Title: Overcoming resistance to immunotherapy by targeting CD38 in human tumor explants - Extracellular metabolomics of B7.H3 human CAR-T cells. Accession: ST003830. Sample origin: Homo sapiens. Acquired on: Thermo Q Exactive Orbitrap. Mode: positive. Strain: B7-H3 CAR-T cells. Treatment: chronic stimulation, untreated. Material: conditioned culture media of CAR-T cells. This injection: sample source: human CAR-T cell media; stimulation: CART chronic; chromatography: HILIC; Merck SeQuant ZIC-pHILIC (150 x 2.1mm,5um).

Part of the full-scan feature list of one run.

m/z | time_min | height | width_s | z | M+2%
412.088 | 8.06 | 3.2e5 | 14 | - | -
185.092 | 8.08 | 2.0e6 | 35 | - | -
258.108 | 8.08 | 1.6e6 | 14 | - | -
472.184 | 8.08 | 1.3e6 | 10 | 1 | -
307.026 | 8.08 | 8.4e5 | 21 | - | -
194.118 | 8.08 | 7.8e5 | 68 | - | -
155.045 | 8.08 | 6.3e5 | 15 | - | -
301.075 | 8.08 | 4.1e5 | 21 | - | -
406.132 | 8.08 | 3.8e5 | 9 | - | -
471.187 | 8.08 | 3.5e5 | 12 | - | -
240.108 | 8.08 | 3.4e5 | 7 | - | -
332.096 | 8.10 | 2.1e6 | 13 | 1 | -
287.081 | 8.10 | 1.9e6 | 12 | 1 | -
950.600 | 8.10 | 9.8e5 | 25 | - | -
950.488 | 8.10 | 5.4e5 | 10 | - | -
348.069 | 8.10 | 4.2e5 | 12 | - | -
188.092 | 8.12 | 6.8e5 | 12 | - | -
382.152 | 8.12 | 4.4e5 | 15 | - | -
241.130 | 8.14 | 2.4e6 | 17 | 1 | -
310.113 | 8.14 | 1.9e6 | 14 | 1 | -
106.086 | 8.14 | 1.6e6 | 18 | - | -
329.062 | 8.14 | 1.5e6 | 10 | - | -
222.043 | 8.14 | 1.1e6 | 26 | - | -
158.154 | 8.14 | 6.1e5 | 56 | - | -
84.081 | 8.14 | 5.7e5 | 13 | - | -
380.048 | 8.14 | 5.0e5 | 15 | - | -
351.043 | 8.14 | 4.4e5 | 9 | - | -
392.193 | 8.16 | 2.8e6 | 10 | 1 | -
302.135 | 8.16 | 2.6e6 | 15 | - | -
349.052 | 8.16 | 1.8e6 | 10 | 1 | -
246.108 | 8.16 | 1.0e6 | 18 | - | -
284.135 | 8.16 | 7.5e5 | 14 | - | -
205.082 | 8.16 | 5.0e5 | 10 | - | -
167.053 | 8.16 | 4.7e5 | 7 | - | -
128.107 | 8.16 | 4.5e5 | 75 | - | -
173.103 | 8.16 | 4.0e5 | 46 | - | -
385.129 | 8.18 | 2.4e6 | 15 | 1 | -
260.070 | 8.18 | 1.1e6 | 10 | - | -
251.988 | 8.18 | 4.0e5 | 40 | - | -
318.130 | 8.20 | 7.5e5 | 13 | - | -
341.083 | 8.20 | 4.6e5 | 9 | - | -
376.135 | 8.20 | 4.0e5 | 18 | - | -
855.740 | 8.20 | 3.7e5 | 20 | - | -
279.159 | 8.20 | 3.2e5 | 68 | - | -
310.096 | 8.22 | 1.9e6 | 12 | 1 | -
159.077 | 8.22 | 1.6e6 | 14 | - | -
950.822 | 8.22 | 1.5e6 | 18 | - | -
222.097 | 8.22 | 1.2e6 | 23 | - | -
244.064 | 8.22 | 9.2e5 | 10 | - | -
203.139 | 8.22 | 7.2e5 | 20 | - | -
365.174 | 8.22 | 4.1e5 | 22 | - | -
289.085 | 8.22 | 3.4e5 | 8 | - | -
198.088 | 8.24 | 1.5e6 | 12 | - | -
950.711 | 8.24 | 1.4e6 | 13 | 3 | -
292.085 | 8.24 | 1.3e6 | 10 | - | -
149.024 | 8.24 | 8.7e5 | 79 | - | -
951.267 | 8.24 | 8.4e5 | 15 | - | -
333.019 | 8.24 | 7.6e5 | 12 | - | -
261.054 | 8.24 | 4.6e5 | 9 | - | -
228.134 | 8.24 | 3.2e5 | 35 | - | -
283.140 | 8.25 | 3.0e6 | 16 | 1 | -
261.108 | 8.25 | 1.7e6 | 14 | 1 | -
856.141 | 8.25 | 4.1e5 | 7 | - | -
158.056 | 8.25 | 3.5e5 | 17 | - | -
141.030 | 8.25 | 3.4e5 | 25 | - | -
231.145 | 8.27 | 1.8e6 | 14 | 1 | -
173.092 | 8.27 | 1.3e6 | 16 | - | -
166.045 | 8.27 | 1.1e6 | 13 | - | -
245.113 | 8.27 | 7.9e5 | 12 | - | -
232.082 | 8.29 | 2.3e6 | 14 | 1 | -
950.933 | 8.29 | 1.4e6 | 24 | - | -
291.640 | 8.29 | 1.2e6 | 39 | - | -
245.077 | 8.29 | 6.1e5 | 25 | - | -
856.041 | 8.29 | 4.0e5 | 17 | - | -
74.024 | 8.31 | 2.3e6 | 12 | - | -
167.053 | 8.31 | 1.8e6 | 9 | - | -
330.058 | 8.31 | 1.7e6 | 13 | 1 | -
142.074 | 8.31 | 1.6e6 | 13 | - | -
226.071 | 8.31 | 1.0e6 | 26 | - | -
243.109 | 8.31 | 7.7e5 | 16 | - | -
148.043 | 8.31 | 7.4e5 | 13 | - | -
951.379 | 8.31 | 6.3e5 | 8 | - | -
154.044 | 8.31 | 5.4e5 | 15 | - | -
377.141 | 8.31 | 4.9e5 | 10 | - | -
174.063 | 8.31 | 3.3e5 | 12 | - | -
479.131 | 8.31 | 3.2e5 | 7 | - | -
238.071 | 8.33 | 2.9e6 | 14 | 1 | -
75.026 | 8.33 | 1.6e6 | 12 | - | -
242.066 | 8.33 | 1.5e6 | 10 | - | -
204.009 | 8.33 | 1.1e6 | 10 | - | -
457.149 | 8.33 | 6.7e5 | 10 | - | -
255.134 | 8.33 | 5.3e5 | 14 | - | -
331.099 | 8.33 | 4.5e5 | 8 | - | -
171.064 | 8.33 | 3.3e5 | 13 | - | -
123.040 | 8.35 | 8.5e5 | 28 | - | -
166.044 | 8.35 | 5.8e5 | 18 | - | -
293.113 | 8.35 | 3.6e5 | 7 | - | -
114.066 | 8.37 | 2.3e6 | 18 | - | -
440.157 | 8.37 | 1.2e6 | 14 | 1 | -
303.090 | 8.37 | 8.2e5 | 12 | - | -
440.218 | 8.37 | 7.4e5 | 12 | - | -
285.072 | 8.37 | 5.8e5 | 10 | - | -
188.103 | 8.37 | 4.3e5 | 20 | - | -
382.064 | 8.37 | 4.0e5 | 12 | - | -
276.097 | 8.37 | 3.7e5 | 12 | - | -
407.064 | 8.37 | 3.5e5 | 10 | - | -
233.028 | 8.37 | 3.4e5 | 9 | - | -
493.156 | 8.37 | 3.3e5 | 8 | - | -
577.085 | 8.37 | 3.2e5 | 9 | - | -
309.042 | 8.39 | 3.2e6 | 12 | 1 | -
287.060 | 8.39 | 2.4e6 | 13 | - | -
951.157 | 8.39 | 1.1e6 | 21 | - | -
373.151 | 8.39 | 1.1e6 | 9 | - | -
391.182 | 8.39 | 1.0e6 | 13 | - | -
279.119 | 8.39 | 1.0e6 | 15 | - | -
308.046 | 8.39 | 8.6e5 | 10 | - | -
499.107 | 8.39 | 6.2e5 | 9 | - | -
251.039 | 8.39 | 6.1e5 | 13 | - | -
286.064 | 8.39 | 5.9e5 | 12 | - | -
394.137 | 8.39 | 5.2e5 | 9 | - | -
387.019 | 8.39 | 5.2e5 | 10 | - | -
494.152 | 8.39 | 5.0e5 | 9 | - | -
390.178 | 8.39 | 4.5e5 | 9 | - | -
354.103 | 8.39 | 4.4e5 | 26 | - | -
414.103 | 8.39 | 4.1e5 | 24 | - | -
498.111 | 8.39 | 3.7e5 | 8 | - | -
304.086 | 8.41 | 3.2e6 | 13 | - | -
395.133 | 8.41 | 2.1e6 | 10 | 1 | -
230.127 | 8.41 | 4.8e5 | 9 | - | -
226.082 | 8.41 | 3.2e5 | 32 | - | -
296.098 | 8.43 | 7.3e5 | 16 | - | -
408.060 | 8.43 | 6.3e5 | 13 | - | -
184.108 | 8.43 | 4.9e5 | 44 | - | -
325.016 | 8.43 | 3.3e5 | 10 | - | -
172.133 | 8.45 | 2.0e6 | 70 | 1 | -
225.048 | 8.45 | 1.1e6 | 10 | - | -
212.103 | 8.45 | 7.2e5 | 31 | - | -
199.083 | 8.45 | 4.9e5 | 7 | - | -
190.119 | 8.45 | 4.3e5 | 12 | - | -
218.114 | 8.45 | 4.0e5 | 10 | - | -
221.113 | 8.45 | 3.7e5 | 13 | - | -
276.144 | 8.47 | 2.0e6 | 12 | 1 | -
167.045 | 8.47 | 1.3e6 | 12 | - | -
169.061 | 8.47 | 7.4e5 | 11 | - | -
247.058 | 8.47 | 7.1e5 | 10 | - | -
218.077 | 8.47 | 6.3e5 | 9 | - | -
402.079 | 8.47 | 5.9e5 | 9 | - | -
177.088 | 8.47 | 4.1e5 | 14 | - | -
257.124 | 8.47 | 4.0e5 | 13 | - | -
171.149 | 8.47 | 3.7e5 | 86 | - | -
200.103 | 8.47 | 3.5e5 | 14 | - | -
256.093 | 8.49 | 2.8e6 | 10 | 1 | -
258.110 | 8.49 | 1.3e6 | 13 | - | -
137.035 | 8.49 | 1.0e6 | 12 | - | -
213.088 | 8.49 | 5.9e5 | 25 | - | -
360.086 | 8.49 | 3.3e5 | 14 | - | -
160.061 | 8.50 | 2.0e6 | 10 | - | -
344.135 | 8.50 | 1.4e6 | 11 | - | -
333.093 | 8.50 | 7.4e5 | 13 | - | -
275.135 | 8.50 | 6.3e5 | 13 | - | -
327.109 | 8.50 | 6.2e5 | 9 | - | -
252.108 | 8.50 | 4.3e5 | 13 | - | -
209.003 | 8.50 | 3.7e5 | 7 | - | -
222.097 | 8.52 | 1.6e6 | 10 | - | -
405.190 | 8.52 | 1.5e6 | 21 | 1 | -
127.050 | 8.52 | 1.4e6 | 10 | - | -
287.135 | 8.52 | 1.3e6 | 13 | - | -
175.085 | 8.52 | 6.9e5 | 10 | - | -
166.098 | 8.52 | 6.1e5 | 74 | - | -
261.155 | 8.52 | 5.7e5 | 14 | - | -
211.019 | 8.52 | 4.8e5 | 6 | - | -
287.081 | 8.52 | 4.1e5 | 7 | - | -
164.092 | 8.52 | 3.9e5 | 17 | - | -
196.061 | 8.52 | 3.8e5 | 13 | - | -
278.134 | 8.52 | 3.7e5 | 7 | - | -
181.008 | 8.52 | 3.6e5 | 5 | - | -
227.066 | 8.52 | 3.5e5 | 10 | - | -
379.102 | 8.52 | 3.4e5 | 5 | - | -
194.111 | 8.52 | 3.3e5 | 7 | - | -
250.092 | 8.54 | 2.7e6 | 15 | 1 | -
189.087 | 8.54 | 2.4e6 | 14 | - | -
129.066 | 8.54 | 2.0e6 | 11 | - | -
172.061 | 8.54 | 2.0e6 | 14 | - | -
336.068 | 8.54 | 1.7e6 | 9 | 1 | -
147.077 | 8.54 | 1.5e6 | 14 | - | -
298.094 | 8.54 | 1.2e6 | 7 | - | -
349.091 | 8.54 | 1.1e6 | 7 | - | -
228.196 | 8.54 | 8.8e5 | 64 | - | -
207.098 | 8.54 | 8.3e5 | 13 | - | -
303.119 | 8.54 | 8.2e5 | 13 | - | -
326.089 | 8.54 | 7.3e5 | 8 | - | -
130.098 | 8.54 | 7.1e5 | 14 | - | -
212.104 | 8.54 | 7.0e5 | 10 | - | -
152.047 | 8.54 | 6.8e5 | 91 | - | -
220.082 | 8.54 | 6.4e5 | 17 | - | -
303.049 | 8.54 | 6.0e5 | 6 | - | -
150.066 | 8.54 | 5.9e5 | 10 | - | -
293.098 | 8.54 | 5.9e5 | 20 | - | -
332.075 | 8.54 | 5.8e5 | 9 | - | -
248.137 | 8.54 | 5.5e5 | 11 | - | -
321.093 | 8.54 | 5.2e5 | 32 | - | -
181.061 | 8.54 | 4.9e5 | 13 | - | -
358.125 | 8.54 | 4.6e5 | 16 | - | -
198.076 | 8.54 | 4.5e5 | 10 | - | -
126.103 | 8.54 | 4.5e5 | 16 | - | -
249.054 | 8.54 | 4.4e5 | 11 | - | -
102.091 | 8.54 | 3.6e5 | 8 | - | -
271.092 | 8.54 | 3.5e5 | 26 | - | -
112.039 | 8.54 | 3.5e5 | 10 | - | -
195.077 | 8.54 | 3.2e5 | 21 | - | -
89.071 | 8.54 | 3.2e5 | 70 | - | -
178.071 | 8.56 | 3.1e6 | 11 | - | -
114.091 | 8.56 | 3.0e6 | 62 | 1 | -
241.130 | 8.56 | 2.9e6 | 11 | 1 | -
239.139 | 8.56 | 2.9e6 | 18 | 1 | -
381.087 | 8.56 | 2.7e6 | 10 | 1 | -
262.129 | 8.56 | 2.0e6 | 10 | - | -
275.087 | 8.56 | 2.0e6 | 10 | - | -
143.045 | 8.56 | 2.0e6 | 8 | - | -
109.076 | 8.56 | 1.7e6 | 14 | - | -
261.054 | 8.56 | 1.3e6 | 8 | - | -
325.052 | 8.56 | 1.3e6 | 9 | - | -
88.076 | 8.56 | 1.1e6 | 66 | - | -
199.071 | 8.56 | 1.0e6 | 10 | - | -
208.082 | 8.56 | 9.2e5 | 9 | - | -
248.076 | 8.56 | 7.8e5 | 15 | - | -
216.087 | 8.56 | 7.1e5 | 9 | - | -
142.050 | 8.56 | 6.5e5 | 14 | - | -
377.086 | 8.56 | 6.2e5 | 7 | - | -
186.160 | 8.56 | 3.7e5 | 58 | - | -
315.119 | 8.56 | 3.3e5 | 14 | - | -
347.076 | 8.58 | 2.6e6 | 6 | - | -
417.148 | 8.58 | 1.5e6 | 10 | 1 | -
393.118 | 8.58 | 1.5e6 | 6 | - | -
263.076 | 8.58 | 1.5e6 | 14 | - | -
175.119 | 8.58 | 1.3e6 | 20 | - | -
186.076 | 8.58 | 8.8e5 | 16 | - | -
363.050 | 8.58 | 8.4e5 | 6 | - | -
166.071 | 8.58 | 8.2e5 | 15 | - | -
233.063 | 8.58 | 7.9e5 | 9 | - | -
346.079 | 8.58 | 7.8e5 | 5 | - | -
260.124 | 8.58 | 6.7e5 | 11 | - | -
228.098 | 8.58 | 6.7e5 | 24 | - | -
257.076 | 8.58 | 6.1e5 | 11 | - | -
164.056 | 8.58 | 5.7e5 | 14 | - | -
218.066 | 8.58 | 4.9e5 | 18 | - | -
293.080 | 8.58 | 4.0e5 | 9 | - | -
146.045 | 8.58 | 3.9e5 | 10 | - | -
129.055 | 8.58 | 3.8e5 | 17 | - | -
304.102 | 8.58 | 3.7e5 | 9 | - | -
278.087 | 8.58 | 3.7e5 | 22 | - | -
128.034 | 8.58 | 3.3e5 | 17 | - | -
371.135 | 8.58 | 3.2e5 | 10 | - | -
218.102 | 8.58 | 3.2e5 | 14 | - | -
174.077 | 8.60 | 1.3e6 | 22 | - | -
372.131 | 8.60 | 1.2e6 | 7 | - | -
215.066 | 8.60 | 1.1e6 | 8 | - | -
191.066 | 8.60 | 1.0e6 | 20 | - | -
388.162 | 8.60 | 9.9e5 | 7 | - | -
166.090 | 8.60 | 9.1e5 | 21 | - | -
375.070 | 8.60 | 6.7e5 | 7 | - | -
190.071 | 8.60 | 6.0e5 | 11 | - | -
382.152 | 8.60 | 6.0e5 | 7 | - | -
202.072 | 8.60 | 5.8e5 | 15 | - | -
262.056 | 8.60 | 5.2e5 | 7 | - | -
284.076 | 8.60 | 4.4e5 | 18 | - | -
258.045 | 8.60 | 4.3e5 | 10 | - | -
446.094 | 8.60 | 4.3e5 | 5 | - | -
354.084 | 8.60 | 4.0e5 | 8 | - | -
213.094 | 8.60 | 3.5e5 | 29 | - | -
187.108 | 8.62 | 3.4e6 | 10 | 1 | -
307.026 | 8.62 | 2.8e6 | 7 | - | -
370.115 | 8.62 | 2.1e6 | 7 | 1 | -
341.124 | 8.62 | 1.8e6 | 6 | - | -
286.140 | 8.62 | 1.4e6 | 11 | - | -
390.106 | 8.62 | 1.3e6 | 9 | - | -
307.066 | 8.62 | 1.3e6 | 13 | - | -
495.079 | 8.62 | 8.4e5 | 6 | - | -
306.030 | 8.62 | 7.4e5 | 6 | - | -
183.087 | 8.62 | 7.3e5 | 11 | - | -
470.168 | 8.62 | 7.3e5 | 6 | - | -
323.000 | 8.62 | 6.6e5 | 8 | - | -
494.080 | 8.62 | 5.1e5 | 6 | - | -
548.200 | 8.62 | 4.5e5 | 7 | - | -
432.131 | 8.62 | 3.9e5 | 5 | - | -
406.080 | 8.62 | 3.9e5 | 13 | - | -
276.071 | 8.62 | 3.7e5 | 18 | - | -
341.059 | 8.62 | 3.6e5 | 8 | - | -
305.098 | 8.62 | 3.5e5 | 21 | - | -
322.077 | 8.62 | 3.4e5 | 15 | - | -
490.121 | 8.64 | 1.3e6 | 8 | 1 | -
489.124 | 8.64 | 8.4e5 | 7 | - | -
369.119 | 8.64 | 6.4e5 | 6 | - | -
289.055 | 8.64 | 5.1e5 | 14 | - | -
204.056 | 8.64 | 3.6e5 | 5 | - | -
301.075 | 8.66 | 2.5e6 | 9 | - | -
156.029 | 8.66 | 1.4e6 | 18 | - | -
246.061 | 8.66 | 1.1e6 | 8 | - | -
299.135 | 8.66 | 8.5e5 | 16 | - | -
346.125 | 8.66 | 5.8e5 | 17 | - | -
192.051 | 8.66 | 5.1e5 | 16 | - | -
303.069 | 8.66 | 5.1e5 | 7 | - | -
147.040 | 8.66 | 4.6e5 | 7 | - | -
273.108 | 8.66 | 4.2e5 | 16 | - | -
201.087 | 8.68 | 1.6e6 | 24 | - | -
173.056 | 8.68 | 1.0e6 | 20 | - | -
368.136 | 8.68 | 7.6e5 | 10 | - | -
315.088 | 8.68 | 6.5e5 | 10 | - | -
248.113 | 8.68 | 5.9e5 | 9 | - | -
574.196 | 8.68 | 4.5e5 | 7 | - | -
227.055 | 8.68 | 3.4e5 | 11 | - | -
255.067 | 8.68 | 3.4e5 | 8 | - | -
351.158 | 8.70 | 1.8e6 | 14 | 1 | -
263.087 | 8.70 | 1.4e6 | 11 | - | -
333.099 | 8.70 | 6.5e5 | 15 | - | -
142.086 | 8.70 | 5.7e5 | 21 | - | -
181.090 | 8.70 | 5.6e5 | 20 | - | -
238.092 | 8.70 | 4.8e5 | 13 | - | -
212.056 | 8.70 | 3.2e5 | 11 | - | -
110.071 | 8.72 | 2.3e6 | 5 | - | -
191.103 | 8.72 | 1.2e6 | 13 | - | -
178.086 | 8.73 | 1.8e6 | 31 | - | -
328.114 | 8.73 | 3.5e5 | 10 | - | -
200.165 | 8.75 | 1.6e6 | 11 | - | -
137.046 | 8.75 | 1.4e6 | 31 | - | -
160.043 | 8.75 | 8.9e5 | 24 | - | -
109.029 | 8.75 | 4.8e5 | 15 | - | -
256.093 | 8.77 | 1.1e6 | 15 | - | -
236.077 | 8.77 | 3.6e5 | 16 | - | -
346.113 | 8.77 | 3.5e5 | 10 | - | -
113.035 | 8.77 | 3.3e5 | 7 | - | -
318.130 | 8.79 | 2.8e6 | 17 | - | -
192.102 | 8.79 | 9.3e5 | 16 | - | -
154.061 | 8.79 | 5.5e5 | 7 | - | -
385.136 | 8.79 | 5.2e5 | 8 | - | -
144.102 | 8.81 | 2.7e6 | 15 | - | -
503.052 | 8.81 | 2.2e6 | 18 | - | -
219.134 | 8.81 | 2.2e6 | 14 | - | -
721.055 | 8.81 | 1.9e6 | 17 | - | -
342.044 | 8.81 | 1.9e6 | 18 | - | -
442.060 | 8.81 | 1.9e6 | 19 | - | -
607.061 | 8.81 | 1.4e6 | 17 | - | -
605.063 | 8.81 | 1.2e6 | 15 | - | -
395.048 | 8.81 | 1.2e6 | 17 | - | -
658.067 | 8.81 | 1.2e6 | 17 | - | -
389.056 | 8.81 | 1.0e6 | 16 | - | -
194.081 | 8.81 | 7.7e5 | 11 | - | -
662.060 | 8.81 | 7.2e5 | 16 | - | -
258.156 | 8.81 | 6.5e5 | 19 | - | -
79.228 | 8.81 | 6.5e5 | 15 | - | -
164.030 | 8.81 | 6.2e5 | 8 | - | -
181.038 | 8.81 | 5.7e5 | 15 | - | -
140.071 | 8.81 | 5.3e5 | 5 | - | -
336.053 | 8.83 | 2.9e6 | 18 | - | -
310.113 | 8.83 | 2.8e6 | 13 | 1 | -
391.053 | 8.83 | 2.4e6 | 18 | - | -
285.047 | 8.83 | 2.2e6 | 19 | - | -
120.081 | 8.83 | 1.9e6 | 30 | - | -
283.050 | 8.83 | 1.7e6 | 19 | - | -
104.100 | 8.83 | 1.3e6 | 6 | - | -
488.178 | 8.83 | 1.2e6 | 5 | - | -
304.046 | 8.83 | 9.2e5 | 19 | - | -
216.098 | 8.83 | 8.5e5 | 13 | - | -
189.985 | 8.83 | 8.2e5 | 5 | - | -
79.229 | 8.83 | 7.8e5 | 17 | - | -
609.058 | 8.83 | 7.3e5 | 14 | - | -
97.029 | 8.83 | 7.2e5 | 17 | - | -
172.072 | 8.83 | 4.9e5 | 6 | - | -
282.064 | 8.85 | 3.2e6 | 9 | - | -
179.041 | 8.85 | 2.4e6 | 17 | - | -
393.051 | 8.85 | 2.4e6 | 17 | - | -
84.044 | 8.85 | 1.9e6 | 14 | - | -
292.103 | 8.85 | 1.7e6 | 15 | - | -
450.048 | 8.85 | 1.5e6 | 15 | - | -
495.063 | 8.85 | 1.5e6 | 17 | - | -
107.066 | 8.85 | 1.4e6 | 10 | - | -
552.060 | 8.85 | 1.3e6 | 15 | 1 | -
88.076 | 8.85 | 1.2e6 | 9 | - | -
79.007 | 8.85 | 7.7e5 | 17 | - | -
354.077 | 8.85 | 7.2e5 | 6 | - | -
397.045 | 8.85 | 5.8e5 | 8 | - | -
79.451 | 8.85 | 5.7e5 | 17 | - | -
79.450 | 8.85 | 5.6e5 | 14 | - | -
161.092 | 8.85 | 4.8e5 | 8 | - | -
332.095 | 8.87 | 2.6e6 | 9 | - | -
707.076 | 8.87 | 2.5e6 | 18 | - | -
660.063 | 8.87 | 1.4e6 | 16 | - | -
78.067 | 8.87 | 1.2e6 | 10 | - | -
258.092 | 8.87 | 1.2e6 | 10 | - | -
550.063 | 8.87 | 1.0e6 | 14 | - | -
242.284 | 8.87 | 9.2e5 | 38 | - | -
234.097 | 8.87 | 8.6e5 | 11 | - | -
139.050 | 8.87 | 8.0e5 | 19 | - | -
452.045 | 8.87 | 6.4e5 | 9 | - | -
79.006 | 8.87 | 6.1e5 | 15 | - | -
132.025 | 8.89 | 2.3e6 | 6 | - | -
132.035 | 8.89 | 2.2e6 | 14 | - | -
177.044 | 8.89 | 2.1e6 | 17 | - | -
93.045 | 8.89 | 1.9e6 | 11 | - | -
259.107 | 8.89 | 1.4e6 | 10 | - | -
